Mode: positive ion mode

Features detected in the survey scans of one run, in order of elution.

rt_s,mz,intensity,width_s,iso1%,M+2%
353,308.099,1.4e1,8,-,-
353,102.507,1.4e1,11,-,-
353,111.518,8.1e0,7,-,-
353,171.148,6.2e0,12,-,-
353,163.971,4.1e0,6,-,-
353,521.731,3.0e0,7,-,-
354,110.977,1.3e1,24,-,-
354,243.886,1.1e1,11,-,-
354,103.963,7.1e0,5,-,-
354,183.962,6.1e0,9,-,-
355,183.925,9.1e0,12,-,-
355,147.935,8.3e0,7,-,-
355,263.903,5.1e0,10,-,-
355,105.960,3.0e0,8,-,-
356,126.968,1.9e1,10,-,-
356,736.315,1.6e1,6,-,-
356,289.869,1.0e1,3,-,-
356,181.930,8.1e0,10,-,-
356,521.731,3.0e0,7,-,-
357,124.963,8.9e0,12,-,-
357,259.856,8.8e0,8,-,-
358,445.055,8.1e0,5,-,-
358,118.970,5.1e0,6,-,-
359,281.051,1.4e1,6,-,-
360,119.959,1.9e1,41,-,-
360,109.969,1.4e1,29,-,-
360,391.289,1.1e1,8,-,-
360,126.974,9.1e0,12,-,-
360,179.991,5.1e0,7,-,-
362,174.959,6.1e0,18,-,-
364,308.093,1.2e1,10,-,-
364,618.636,3.0e0,9,-,-
365,243.888,1.7e1,7,-,-
366,149.935,8.6e0,11,-,-
366,330.822,8.1e0,10,-,-
366,299.862,6.1e0,13,-,-
366,211.928,4.1e0,8,-,-
367,185.925,1.6e1,7,-,-
367,161.970,6.1e0,9,-,-
368,114.972,2.0e1,8,-,-
369,153.960,1.7e1,24,-,-
369,124.958,1.2e1,18,-,-
370,179.072,1.2e1,11,-,-
370,475.071,1.1e1,7,-,-
371,110.978,1.1e1,13,-,-
372,301.861,1.2e1,8,-,-
372,313.909,1.1e1,8,-,-
372,208.066,9.1e0,7,-,-
372,295.872,8.1e0,9,-,-
374,108.965,1.7e1,12,-,-
375,118.964,1.1e1,13,-,-
375,155.002,1.0e1,10,-,-
375,293.884,9.7e0,9,-,-
377,843.287,1.6e1,5,-,-
377,184.927,1.5e1,18,-,-
377,112.959,1.4e1,10,-,-
377,181.924,1.2e1,9,-,-
377,183.966,9.1e0,9,-,-
377,102.008,7.1e0,17,-,-
378,267.898,1.2e1,3,-,-
378,128.030,1.2e1,5,-,-
378,155.975,1.1e1,11,-,-
380,156.970,1.5e1,14,-,-
380,185.926,1.5e1,7,-,-
380,100.428,8.1e0,11,-,-
380,443.787,6.1e0,8,-,-
381,298.862,9.1e0,10,-,-
382,597.137,8.1e0,5,-,-
383,109.969,1.3e1,11,-,-
383,291.886,1.1e1,13,-,-
383,505.175,9.1e0,7,-,-
383,525.726,3.0e0,6,-,-
385,297.081,1.2e1,10,-,-
385,144.964,8.1e0,8,-,-
385,479.681,4.1e0,7,-,-
386,187.924,1.6e1,6,-,-
386,185.987,1.3e1,21,-,-
386,102.508,1.3e1,12,-,-
386,208.943,5.1e0,7,-,-
386,111.514,4.1e0,12,-,-
387,118.957,8.9e0,9,-,-
387,133.932,6.1e0,6,-,-
388,179.068,1.1e1,19,-,-
388,126.970,1.1e1,9,-,-
388,147.940,1.0e1,8,-,-
389,102.012,6.1e0,8,-,-
389,188.978,5.1e0,11,-,-
389,101.098,3.0e0,6,-,-
390,102.964,8.1e0,9,-,-
390,100.314,6.1e0,9,-,-
390,100.168,6.1e0,9,-,-
391,102.005,6.1e0,9,-,-
392,112.955,1.7e1,7,-,-
392,391.284,1.0e1,13,-,-
392,487.154,8.7e0,9,-,-
392,415.088,7.1e0,8,-,-
392,155.006,7.1e0,17,-,-
393,100.960,2.0e1,8,-,-
393,130.969,1.9e1,37,-,-
395,185.928,1.7e1,5,-,-
395,262.892,7.1e0,5,-,-
396,285.914,7.1e0,7,-,-
397,189.924,1.1e1,18,-,-
397,183.922,8.1e0,6,-,-
398,149.023,8.1e0,9,-,-
399,255.862,3.0e0,7,-,-
400,124.962,1.2e1,33,-,-
400,109.971,1.0e1,10,-,-
400,211.432,6.3e0,11,-,-
401,159.967,1.1e1,15,-,-
401,128.032,8.1e0,9,-,-
401,440.764,5.1e0,7,-,-
402,149.933,4.1e0,6,-,-
403,179.070,1.1e1,11,-,-
403,992.341,1.1e1,7,-,-
404,108.516,1.3e1,59,-,-
404,158.005,1.3e1,15,-,-
405,184.930,1.7e1,9,-,-
405,243.889,1.2e1,11,-,-
405,183.965,7.1e0,12,-,-
405,223.985,7.1e0,6,-,-
405,149.029,6.1e0,7,-,-
406,391.289,1.0e1,14,-,-
407,142.994,2.0e1,6,-,-
407,497.671,1.0e1,7,-,-
407,313.899,8.1e0,10,-,-
407,179.991,5.0e0,5,-,-
408,298.865,1.5e1,8,-,-
408,265.879,1.2e1,10,-,-
408,291.889,1.1e1,9,-,-
408,155.970,7.1e0,9,-,-
408,109.511,7.1e0,5,-,-
408,287.840,3.0e0,7,-,-
409,185.922,1.6e1,8,-,-
409,146.958,1.2e1,7,-,-
409,161.972,9.1e0,12,-,-
409,186.923,8.0e0,8,-,-
409,520.676,6.1e0,7,-,-
409,266.897,6.1e0,8,-,-
410,295.885,9.1e0,7,-,-
410,252.850,8.1e0,11,-,-
410,100.454,5.1e0,7,-,-
411,942.338,1.3e1,7,-,-
411,153.130,8.1e0,8,-,-
412,187.928,1.8e1,5,-,-
413,159.963,9.1e0,7,-,-
414,185.986,1.5e1,10,-,-
414,943.345,1.0e1,10,-,-
415,512.680,7.1e0,8,-,-
415,149.989,4.1e0,7,-,-
416,156.986,1.5e1,8,-,-
416,118.964,1.3e1,11,-,-
416,103.963,1.1e1,15,-,-
416,504.682,6.1e0,9,-,-
418,313.906,1.2e1,14,-,-
418,110.971,1.0e1,10,-,-
419,503.682,1.8e1,9,-,-
419,149.025,7.1e0,11,-,-
420,102.509,1.3e1,18,-,-
420,300.859,1.0e1,11,-,-
420,281.044,1.0e1,10,-,-
420,111.520,8.1e0,6,-,-
420,144.962,8.1e0,14,-,-
420,111.972,7.1e0,9,-,-
420,585.675,6.1e0,10,-,-
421,102.009,7.1e0,18,-,-
422,243.885,1.6e1,6,-,-
422,189.924,9.0e0,11,-,-
422,386.840,5.1e0,17,-,-
423,709.270,1.2e1,7,-,-
423,161.967,9.1e0,8,-,-
424,128.951,1.9e1,29,-,-
424,159.968,9.1e0,15,-,-
425,155.970,9.1e0,12,-,-
425,113.016,4.1e0,8,-,-
426,195.928,5.1e0,10,-,-
426,403.760,4.4e0,7,-,-
426,100.301,4.1e0,14,-,-
426,119.011,3.0e0,9,-,-
427,147.946,1.7e1,5,-,-
427,153.962,1.4e1,7,-,-
427,163.037,1.1e1,5,-,-
431,111.519,9.1e0,14,-,-
431,236.946,7.1e0,14,-,-
431,100.239,5.1e0,9,-,-
432,297.088,1.8e1,12,-,-
432,141.988,1.6e1,8,-,-
432,189.927,1.2e1,11,-,-
432,128.034,1.0e1,6,-,-
433,211.431,1.3e1,8,-,-
433,127.970,5.1e0,10,-,-
434,202.423,5.1e0,5,-,-
435,116.963,1.4e1,13,-,-
435,156.969,1.4e1,5,-,-
436,185.922,1.8e1,7,-,-
436,293.884,7.1e0,5,-,-
437,119.959,1.7e1,16,-,-
437,102.508,1.3e1,18,-,-
437,153.129,9.1e0,11,-,-
437,261.851,8.1e0,10,-,-
